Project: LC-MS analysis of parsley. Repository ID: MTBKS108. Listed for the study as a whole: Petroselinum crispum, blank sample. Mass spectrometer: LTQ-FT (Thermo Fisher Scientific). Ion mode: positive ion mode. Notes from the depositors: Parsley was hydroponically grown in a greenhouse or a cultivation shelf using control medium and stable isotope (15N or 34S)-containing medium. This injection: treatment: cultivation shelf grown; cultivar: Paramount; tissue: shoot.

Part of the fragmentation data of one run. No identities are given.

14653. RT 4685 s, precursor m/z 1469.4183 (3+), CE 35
strong (>30%): 1145.316 1275.150 1396.585 1439.546 1448.792
medium (5-30%): 1190.495 1345.357 1436.061

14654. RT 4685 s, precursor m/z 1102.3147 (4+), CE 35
strong (>30%): 508.077 1059.501 1070.172 1087.142 1169.554 1244.098 1377.148 1420.638 1426.625
medium (5-30%): 1032.655 1033.388 1066.340 1067.163 1081.164 1178.259 1285.695 1300.976 1313.215 1328.382 1735.241 1827.283 1852.946

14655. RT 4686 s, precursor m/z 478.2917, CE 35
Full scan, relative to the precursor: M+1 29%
strong (>30%): 337.332

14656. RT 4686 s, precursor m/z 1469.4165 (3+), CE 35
strong (>30%): 1202.735 1291.564 1308.116 1334.724 1376.236 1414.145 1425.305 1583.280 1808.624 1849.138 1852.197 1858.397 1900.599
medium (5-30%): 563.521 852.525 904.019 983.357 1193.610 1287.423 1356.763 1396.034 1416.467

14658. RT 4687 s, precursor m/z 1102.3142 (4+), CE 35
strong (>30%): 852.521 1073.337
medium (5-30%): 443.535 445.211 643.238 666.396 790.967 819.283 919.521 923.119 988.545 992.544 1065.987 1085.052 1121.316 1206.764 1392.589

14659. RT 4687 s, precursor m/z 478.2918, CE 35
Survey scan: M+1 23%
strong (>30%): 337.285

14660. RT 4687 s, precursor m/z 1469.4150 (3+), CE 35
strong (>30%): 1128.088 1242.166 1453.088
medium (5-30%): 927.495 1191.959 1424.992 1440.122 1452.486

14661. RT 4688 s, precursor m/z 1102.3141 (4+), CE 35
strong (>30%): 941.004 1009.990 1069.941 1085.326 1091.723 1244.962 1327.759 1371.503 1376.952 1416.049 1420.251
medium (5-30%): 850.967 874.491 938.073 983.877 1028.423 1065.461 1072.439 1074.504 1426.437 1566.589 1843.729

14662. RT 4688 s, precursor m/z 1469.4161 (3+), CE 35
strong (>30%): 471.301 794.537 996.719 1340.820 1399.402 1400.125 1413.821 1446.856 1506.974 1581.736 1684.390
medium (5-30%): 617.301 1445.045 1852.016 1852.925

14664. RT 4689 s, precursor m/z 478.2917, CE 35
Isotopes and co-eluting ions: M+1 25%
strong (>30%): 337.330

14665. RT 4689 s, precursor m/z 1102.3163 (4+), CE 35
strong (>30%): 632.311 633.555 768.776 793.128 997.138 1059.953 1067.782 1079.177 1083.708
medium (5-30%): 418.180 900.281 976.950 983.800 1033.278 1042.866

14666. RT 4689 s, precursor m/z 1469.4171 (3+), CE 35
strong (>30%): 750.529 1326.967 1451.783
medium (5-30%): 1192.627 1345.198 1412.154
